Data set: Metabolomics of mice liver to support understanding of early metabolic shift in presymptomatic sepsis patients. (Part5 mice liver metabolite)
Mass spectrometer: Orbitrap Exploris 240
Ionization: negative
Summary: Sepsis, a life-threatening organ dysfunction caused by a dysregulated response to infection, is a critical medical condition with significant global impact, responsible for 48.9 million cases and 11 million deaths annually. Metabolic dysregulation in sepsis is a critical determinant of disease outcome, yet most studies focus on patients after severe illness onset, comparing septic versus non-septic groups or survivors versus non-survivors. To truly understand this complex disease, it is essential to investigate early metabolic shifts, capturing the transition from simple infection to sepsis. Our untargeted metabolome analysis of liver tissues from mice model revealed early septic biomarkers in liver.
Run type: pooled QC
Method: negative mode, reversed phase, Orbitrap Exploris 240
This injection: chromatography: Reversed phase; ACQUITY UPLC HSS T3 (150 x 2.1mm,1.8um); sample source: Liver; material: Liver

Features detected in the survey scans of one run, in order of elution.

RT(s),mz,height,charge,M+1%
13,143.935,1.5e5,-,-
13,150.983,8.5e4,-,-
14,133.907,1.2e5,-,-
14,301.885,4.0e4,-,-
15,233.931,1.7e5,-,-
15,161.926,5.3e4,-,-
15,146.923,1.7e5,-,-
15,352.853,7.5e4,-,-
15,654.720,7.3e4,1,28
15,159.887,6.5e4,-,-
15,346.865,6.1e4,-,-
15,252.830,5.5e4,-,-
15,646.686,3.9e4,-,-
16,239.903,2.2e5,-,-
16,144.943,1.7e5,-,-
16,461.795,1.5e5,1,24
16,494.790,1.5e5,1,25
16,274.859,1.0e5,-,-
16,182.897,9.5e4,-,-
16,349.868,9.5e4,-,-
16,611.718,9.2e4,-,-
16,121.913,7.7e4,-,-
16,184.957,7.2e4,-,-
16,334.864,7.2e4,-,-
16,232.931,7.1e4,-,-
16,330.887,6.5e4,-,-
16,262.858,6.2e4,-,-
16,207.919,5.6e4,-,-
16,188.941,5.1e4,-,-
16,147.939,4.4e4,-,-
16,345.868,4.0e4,-,-
17,465.787,2.3e5,1,39
17,362.875,9.1e4,1,35
17,189.932,5.3e4,-,-
17,334.880,4.9e4,-,-
17,321.872,4.4e4,-,-
17,525.808,4.3e4,-,-
17,420.790,3.9e4,-,-
17,509.797,3.9e4,-,-
17,511.793,2.6e5,1,26
17,348.859,2.4e5,-,-
17,154.947,1.7e5,-,-
17,453.786,1.1e5,-,-
17,498.784,9.0e4,-,-
17,145.941,8.1e4,-,-
17,148.919,6.8e4,-,-
17,340.854,4.9e4,-,-
17,209.927,4.5e4,-,-
17,660.710,4.4e4,-,-
17,447.815,4.1e4,-,-
17,339.838,3.9e4,-,-
17,302.875,3.9e4,-,-
18,338.859,1.2e5,-,-
18,197.940,1.1e5,-,-
18,196.941,1.1e5,-,-
18,188.933,9.3e4,-,-
18,199.936,6.9e4,-,-
18,100.904,6.7e4,-,-
18,138.907,6.7e4,-,-
18,408.788,6.6e4,-,-
18,100.953,6.4e4,-,-
18,104.929,5.5e4,-,-
18,270.866,5.2e4,-,-
18,556.719,5.1e4,-,-
18,172.938,4.9e4,-,-
18,316.870,4.9e4,-,-
18,263.866,4.9e4,-,-
18,562.727,4.5e4,-,-
18,203.906,4.3e4,-,-
18,280.869,4.3e4,-,-
18,566.721,3.7e4,1,56
19,307.856,2.5e5,-,-
19,136.910,2.3e5,-,-
19,326.830,2.0e5,1,13
19,308.864,1.8e5,-,-
19,100.905,1.2e5,-,-
19,234.761,1.1e5,-,-
19,416.797,1.1e5,1,20
19,482.790,8.9e4,-,-
19,554.720,8.5e4,-,-
19,298.835,7.1e4,-,-
19,335.862,7.0e4,-,-
19,138.860,7.0e4,-,-
19,153.900,5.9e4,-,-
19,163.929,5.6e4,-,-
19,102.902,5.4e4,-,-
19,337.861,5.4e4,-,-
19,197.890,5.3e4,-,-
19,342.871,5.3e4,-,-
19,484.789,5.3e4,-,-
19,236.759,4.7e4,-,-
19,92.920,4.6e4,-,-
19,349.836,4.5e4,-,-
19,599.717,4.3e4,-,-
19,343.870,4.3e4,-,-
19,142.897,4.2e4,-,-
19,123.911,4.1e4,-,-
19,316.801,4.0e4,-,-
19,334.824,4.0e4,-,-
19,492.795,3.8e4,-,-
19,318.798,3.8e4,-,-
19,230.766,7.7e4,-,-
19,210.885,7.3e4,-,-
19,142.947,5.5e4,-,-
19,459.799,4.5e4,-,-
19,387.794,4.0e4,-,-
20,232.764,1.4e5,-,-
21,212.882,5.3e4,-,-
21,297.827,5.1e4,-,-
21,255.770,4.2e4,-,-
22,334.838,1.3e5,1,17
22,178.880,7.6e4,-,-
23,159.869,1.1e5,-,-
24,168.946,3.8e4,-,-
25,200.933,7.8e4,-,-
34,463.794,1.2e5,-,-
34,133.907,1.2e5,-,-
38,102.934,9.1e4,-,-
39,315.864,9.9e4,-,-
41,133.907,1.2e5,-,-
41,151.897,4.5e4,-,-
41,220.909,7.1e4,-,-
42,195.907,4.2e4,-,-
43,125.899,6.2e4,-,-
44,455.759,3.8e4,-,-
47,199.899,2.5e5,-,-
47,187.874,2.2e5,-,-
47,153.913,2.1e5,-,-
47,219.863,2.1e5,-,-
47,129.936,2.1e5,-,-
47,123.902,1.9e5,-,-
47,161.850,1.9e5,-,-
47,129.867,1.6e5,-,-
47,133.907,1.6e5,-,-
47,189.871,1.5e5,-,-
47,123.878,1.0e5,-,-
47,143.884,9.5e4,-,-
47,252.916,9.1e4,-,-
47,242.887,7.6e4,-,-
47,145.881,7.0e4,-,-
47,210.879,6.9e4,-,-
47,165.844,6.7e4,-,-
47,85.947,6.7e4,-,-
47,136.902,5.3e4,-,-
47,157.863,5.3e4,-,-
47,230.843,4.4e4,-,-
47,173.876,3.8e4,-,-
47,119.908,3.8e4,-,-
47,148.879,8.9e4,-,-
47,155.910,6.4e4,-,-
48,213.873,1.1e5,-,-
48,455.786,3.8e4,-,-
49,169.907,8.1e4,-,-
49,141.913,5.3e4,-,-
50,309.856,4.0e4,-,-
51,223.902,1.5e5,-,-
51,265.890,7.3e4,-,-
52,238.875,1.3e5,-,-
52,500.784,5.2e4,-,-
53,123.902,1.6e5,-,-
53,171.879,4.6e4,-,-
54,275.919,9.0e4,-,-
54,293.885,8.1e4,-,-
54,283.856,4.4e4,-,-
55,231.871,8.6e4,-,-
55,102.934,7.1e4,-,-
55,215.926,4.9e4,-,-
55,258.916,4.3e4,-,-
55,207.919,3.9e4,-,-
55,229.874,2.3e5,-,-
55,126.881,1.5e5,-,-
55,197.890,5.5e4,-,-
55,153.900,4.7e4,-,-
55,275.880,4.7e4,-,-
55,193.877,4.2e4,-,-
55,336.835,4.1e4,-,-
56,255.822,4.5e4,-,-
56,265.851,4.4e4,-,-
57,219.845,1.8e5,-,-
57,163.847,1.7e5,-,-
57,164.836,7.5e4,-,-
57,189.858,5.1e4,-,-
57,162.893,5.0e4,-,-
57,257.819,4.9e4,-,-
57,160.842,2.5e5,-,-
57,162.839,2.4e5,-,-
57,170.871,1.5e5,-,-
57,221.842,1.2e5,-,-
57,172.868,1.1e5,-,-
57,128.878,9.6e4,-,-
57,187.861,8.2e4,-,-
57,197.808,6.2e4,-,-
57,183.848,5.7e4,-,-
57,228.846,5.6e4,-,-
57,195.811,5.2e4,-,-
57,246.965,5.1e4,-,-
57,248.887,4.2e4,-,-
57,185.845,4.1e4,-,-
57,238.858,4.1e4,-,-
59,240.872,5.2e4,-,-
60,129.936,2.3e5,-,-
60,248.904,9.5e4,-,-
60,173.926,8.5e4,-,-
60,303.913,7.9e4,-,-
60,85.947,5.9e4,-,-
61,402.917,2.6e5,-,-
61,179.936,2.4e5,-,-
61,101.941,2.4e5,-,-
61,312.903,2.1e5,-,-
61,386.939,1.4e5,-,-
61,418.892,1.4e5,1,26
61,294.880,1.4e5,1,29
61,275.906,1.3e5,-,-
61,320.886,1.2e5,-,-
61,274.879,9.9e4,-,-
61,276.876,9.4e4,1,22
61,316.899,9.0e4,-,-
61,178.949,8.9e4,-,-
61,289.949,8.8e4,-,-
61,434.867,8.6e4,-,-
61,110.943,7.5e4,-,-
61,117.936,6.0e4,-,-
61,205.936,5.8e4,-,-
61,190.891,5.8e4,-,-
61,317.886,5.4e4,-,-
61,307.907,5.3e4,-,-
61,112.940,5.2e4,-,-
61,156.930,5.1e4,-,-
61,102.989,5.0e4,-,-
61,102.911,4.8e4,-,-
61,260.919,4.4e4,-,-
61,312.917,4.3e4,-,-
61,405.864,4.2e4,-,-
62,136.872,2.2e5,-,-
62,134.875,2.0e5,-,-
62,180.862,1.3e5,-,-
62,178.865,1.0e5,-,-
62,144.904,8.7e4,-,-
62,154.933,8.6e4,-,-
62,138.869,7.3e4,-,-
62,103.920,6.6e4,-,-
62,188.894,6.6e4,-,-
62,100.914,4.9e4,-,-
62,140.868,4.8e4,-,-
62,305.821,4.3e4,-,-
62,307.818,4.1e4,-,-
62,285.909,4.0e4,-,-
62,172.830,2.3e5,-,-
62,182.860,7.0e4,-,-
64,291.029,9.4e4,-,-
64,226.966,4.7e4,-,-
65,121.913,2.3e5,-,-
65,131.083,1.2e5,-,-
65,161.046,4.0e4,-,-
65,216.928,2.0e5,-,-
65,176.936,1.6e5,-,-
65,196.894,1.1e5,-,-
65,258.916,1.1e5,-,-
65,342.984,1.1e5,-,-
65,327.010,9.3e4,-,-
65,333.059,6.2e4,-,-
65,192.929,4.9e4,-,-
66,258.038,8.0e4,-,-
66,98.974,7.1e4,-,-
67,140.012,2.1e5,-,-
67,289.033,1.8e5,-,-
67,127.870,2.4e5,-,-
67,181.966,2.4e5,-,-
67,74.025,1.9e5,-,-
67,165.844,1.8e5,-,-
67,216.135,1.7e5,-,-
67,225.062,1.5e5,-,-
67,201.071,1.3e5,-,-
67,203.074,8.5e4,-,-
67,203.087,7.7e4,-,-
67,145.014,4.5e4,-,-
68,215.869,1.7e5,-,-
68,113.036,8.5e4,-,-
68,115.004,5.3e4,-,-
69,178.815,2.7e5,-,-
69,131.046,2.6e5,-,-
69,257.819,2.6e5,-,-
69,269.938,1.9e5,-,-
69,209.030,1.6e5,-,-
69,176.817,1.6e5,-,-
69,88.040,1.1e5,-,-
69,217.865,1.0e5,-,-
69,260.125,3.9e4,-,-
69,142.944,2.7e5,-,-
69,129.936,2.7e5,-,-
69,191.067,2.2e5,-,-
69,103.004,1.6e5,-,-
69,310.941,1.4e5,-,-
69,158.931,1.2e5,-,-
69,205.035,1.0e5,-,-
69,210.910,1.0e5,-,-
69,138.860,8.9e4,-,-
69,99.009,8.9e4,-,-
69,144.952,8.3e4,-,-
69,155.937,6.5e4,-,-
69,173.009,6.3e4,-,-
69,162.848,5.4e4,-,-
69,113.942,5.3e4,-,-
70,177.913,2.1e5,-,-
70,221.903,2.0e5,-,-
70,218.078,2.0e5,-,-
70,108.012,1.5e5,-,-
70,274.974,1.3e5,-,-
70,233.971,1.2e5,-,-
70,85.947,1.1e5,-,-
70,183.849,8.1e4,-,-
70,221.926,7.6e4,-,-
70,223.900,7.2e4,-,-
70,203.937,5.7e4,-,-
70,122.976,4.1e4,-,-
71,161.057,2.4e5,-,-
71,201.052,1.1e5,-,-
71,558.065,2.7e5,1,17
71,270.935,2.1e5,-,-
71,289.974,1.6e5,-,-
71,274.141,1.2e5,-,-
71,285.990,1.2e5,-,-
71,299.919,9.4e4,-,-
71,198.061,8.5e4,-,-
71,159.030,7.1e4,-,-
71,225.897,5.8e4,-,-
71,248.108,3.9e4,-,-
72,258.979,1.5e5,-,-
72,225.100,8.5e4,-,-
72,217.976,6.2e4,-,-
73,325.126,2.5e5,-,-
73,163.025,1.5e5,-,-
73,131.083,1.2e5,-,-
73,576.075,9.0e4,-,-
73,351.026,4.8e4,-,-
73,75.009,2.5e5,-,-
73,323.979,2.2e5,1,19
73,211.002,1.6e5,-,-
73,171.041,1.4e5,-,-
73,203.087,9.6e4,-,-
73,83.014,6.6e4,-,-
74,245.971,2.6e5,-,-
74,546.173,2.5e5,-,-
74,87.009,2.4e5,-,-
74,300.040,2.4e5,-,-
74,246.073,2.0e5,-,-
74,370.026,2.0e5,-,-
74,259.105,2.0e5,-,-
74,379.021,1.9e5,1,16
74,205.053,1.8e5,-,-
74,85.030,1.8e5,-,-
74,277.033,1.5e5,-,-
74,370.115,1.5e5,-,-
74,326.110,1.4e5,-,-
74,403.037,1.4e5,1,26
74,424.032,1.2e5,-,-
74,167.952,1.2e5,-,-
74,323.079,1.1e5,-,-
74,362.875,1.0e5,-,-
74,264.041,9.9e4,-,-
74,182.066,8.9e4,-,-
74,314.984,7.4e4,-,-
74,203.074,6.7e4,-,-
74,343.995,5.7e4,-,-
74,73.030,5.6e4,-,-
74,278.981,4.8e4,-,-
74,304.071,4.7e4,-,-
74,116.929,2.7e5,-,-
74,412.031,2.3e5,-,-
74,273.979,1.9e5,-,-
74,135.030,1.7e5,-,-
74,228.799,1.6e5,-,-
74,181.072,1.3e5,-,-
74,218.043,1.2e5,-,-
74,306.969,1.0e5,-,-
74,217.048,9.5e4,-,-
74,158.939,7.5e4,-,-
74,427.128,7.2e4,-,-
74,341.836,6.9e4,-,-
74,311.844,5.3e4,-,-
75,139.985,2.8e5,-,-
75,277.973,2.7e5,-,-
75,339.838,2.3e5,-,-
75,242.052,1.4e5,-,-
75,295.025,1.3e5,-,-
75,249.020,1.2e5,-,-
75,275.054,9.8e4,-,-
75,260.136,8.4e4,-,-
75,316.017,5.0e4,-,-
75,261.979,4.3e4,-,-
75,171.947,4.3e4,-,-
75,424.912,3.7e4,-,-
76,151.061,2.2e5,-,-
76,397.116,1.7e5,-,-
76,339.110,1.5e5,-,-
76,267.031,9.3e4,-,-
76,306.921,8.5e4,-,-
76,247.058,6.8e4,-,-
76,120.013,6.8e4,-,-
76,338.115,6.0e4,-,-
